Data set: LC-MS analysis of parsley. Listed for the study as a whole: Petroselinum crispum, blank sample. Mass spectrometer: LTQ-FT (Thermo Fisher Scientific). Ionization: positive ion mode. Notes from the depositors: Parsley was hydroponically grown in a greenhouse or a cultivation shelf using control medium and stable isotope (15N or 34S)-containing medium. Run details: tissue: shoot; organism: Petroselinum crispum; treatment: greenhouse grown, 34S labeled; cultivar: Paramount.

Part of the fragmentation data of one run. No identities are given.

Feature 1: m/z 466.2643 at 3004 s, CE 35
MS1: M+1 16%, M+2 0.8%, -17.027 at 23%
{449.1447, 10000},
{318.2299, 9800},
{296.0432, 5493},
{423.3788, 5176},
{295.0713, 4517},
{317.1621, 4180},
{333.1779, 3311},
{201.0962, 3232},
{259.2268, 2969},
{431.2675, 2365},
{399.1347, 1823},
{439.0589, 1764},
{381.2144, 1566},
{398.4825, 1550},
{153.1221, 1526},
{293.8867, 1476},
{303.0390, 1422},
{407.1978, 1415},
{453.3516, 1335},
{250.1574, 1136},
{313.2251, 1122},
{258.3186, 1086}

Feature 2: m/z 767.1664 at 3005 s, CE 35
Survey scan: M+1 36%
{301.1090, 10000},
{549.1000, 5869},
{681.1113, 2207},
{519.0939, 615},
{463.0533, 608},
{505.0806, 485},
{749.1000, 481},
{723.0327, 439},
{258.0794, 437},
{286.0635, 320},
{748.4430, 275},
{531.1702, 230},
{257.0881, 217},
{343.2466, 180},
{271.1842, 141},
{229.0899, 136},
{591.1187, 121},
{637.1668, 116},
{431.0648, 106}

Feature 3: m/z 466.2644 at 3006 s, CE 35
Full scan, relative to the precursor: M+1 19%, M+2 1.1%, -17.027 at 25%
{449.2418, 10000},
{318.2199, 9126},
{296.0707, 6851},
{294.7657, 4407},
{317.1311, 3940},
{398.8186, 2729},
{258.8454, 2693},
{312.8292, 2527},
{271.1810, 2477},
{303.2258, 2458},
{431.1623, 2332},
{333.3843, 2247},
{435.0305, 2029},
{259.8346, 1814},
{201.2078, 1761},
{342.3820, 1627},
{335.2019, 1488},
{458.2016, 1372},
{379.0181, 1273},
{219.2547, 1102},
{215.0794, 1021},
{436.3876, 926}

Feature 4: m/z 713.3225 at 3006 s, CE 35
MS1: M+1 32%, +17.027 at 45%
{696.3405, 10000},
{552.5358, 6460},
{670.3315, 3975},
{675.0248, 3533},
{598.9913, 3401},
{534.3050, 3125},
{241.2363, 3003},
{639.2730, 2976},
{449.4395, 2744},
{678.3133, 2610},
{519.7388, 2412},
{550.2936, 2256},
{614.2916, 2020},
{648.4481, 1731},
{380.2056, 1714},
{610.8755, 1710},
{647.5955, 1643},
{438.6913, 1576},
{288.2002, 1499},
{298.8833, 1343},
{608.2646, 1272},
{549.4354, 1190}

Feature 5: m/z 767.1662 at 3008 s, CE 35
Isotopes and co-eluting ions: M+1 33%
{301.0634, 10000},
{549.1320, 5532},
{681.0679, 2122},
{519.2226, 614},
{463.0328, 611},
{505.1403, 523},
{723.0908, 439},
{749.1406, 424},
{258.0839, 423},
{286.1027, 275},
{530.9353, 215},
{591.1650, 187},
{257.0645, 187},
{229.1086, 161},
{748.3118, 148},
{343.1213, 134}

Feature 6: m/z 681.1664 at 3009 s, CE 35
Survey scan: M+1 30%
{301.0952, 10000},
{549.0454, 4822},
{286.0295, 952},
{595.1602, 622},
{463.1149, 498},
{505.1639, 371},
{433.1106, 243},
{258.0971, 240},
{531.1578, 145},
{637.0399, 121},
{343.1870, 117},
{648.2798, 115}

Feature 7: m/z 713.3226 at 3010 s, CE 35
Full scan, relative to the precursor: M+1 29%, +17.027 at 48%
{696.2744, 10000},
{552.2908, 7842},
{472.4783, 7539},
{669.7121, 4756},
{624.4833, 4160},
{553.2937, 3850},
{652.2143, 3755},
{585.5783, 3142},
{627.8633, 2729},
{690.2788, 2480},
{698.7897, 2349},
{520.0803, 2169},
{592.5074, 2107},
{659.7455, 2097},
{680.2440, 2001},
{524.4829, 1995},
{663.9551, 1903},
{538.4993, 1819},
{580.5632, 1812},
{563.8839, 1731},
{681.9619, 1696},
{551.4194, 1626}

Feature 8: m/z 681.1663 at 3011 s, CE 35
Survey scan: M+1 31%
{301.0659, 10000},
{549.0945, 4968},
{286.1443, 898},
{594.9993, 673},
{463.0909, 468},
{505.1046, 335},
{258.0413, 263},
{433.1810, 185},
{531.0953, 132},
{663.1469, 116},
{648.2712, 103}

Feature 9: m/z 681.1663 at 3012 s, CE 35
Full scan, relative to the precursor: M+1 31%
{301.1139, 10000},
{549.0713, 4333},
{302.1779, 2590},
{550.1324, 1807},
{286.1077, 918},
{595.1497, 618},
{463.0833, 394},
{505.0659, 278},
{258.0776, 227},
{433.1839, 220},
{287.2252, 219},
{596.1413, 216},
{464.1074, 194},
{637.0367, 121},
{663.0814, 119},
{506.2393, 103}

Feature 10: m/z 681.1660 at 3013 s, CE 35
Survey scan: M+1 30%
{301.1369, 10000},
{549.0715, 4785},
{286.1052, 895},
{595.0377, 602},
{463.0339, 435},
{505.0948, 304},
{258.1520, 223},
{433.1210, 197},
{531.1164, 165},
{663.1757, 108},
{343.2133, 104}

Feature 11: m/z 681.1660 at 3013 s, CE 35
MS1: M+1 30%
{301.1188, 10000},
{549.1158, 4670},
{302.2264, 2097},
{550.0698, 1808},
{286.0448, 894},
{595.0024, 595},
{463.0989, 349},
{505.0796, 296},
{596.1362, 250},
{433.1059, 246},
{258.0723, 239},
{287.2321, 231},
{464.1207, 145},
{531.0953, 127},
{637.1855, 120},
{506.1932, 116},
{434.2305, 112}

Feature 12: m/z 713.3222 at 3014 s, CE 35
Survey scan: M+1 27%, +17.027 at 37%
{696.3786, 10000},
{648.2267, 6758},
{581.8349, 6035},
{670.8026, 5508},
{705.1995, 5283},
{552.3918, 4514},
{647.1055, 4192},
{608.4781, 3706},
{551.2949, 3298},
{523.1465, 2698},
{606.5593, 2340},
{322.7205, 2108},
{466.0257, 1791},
{582.4775, 1750},
{678.8983, 1648},
{534.7601, 1639},
{379.0026, 1405},
{624.7892, 1405},
{378.2838, 1381},
{505.2985, 1378},
{652.4892, 1328},
{537.6860, 1216}
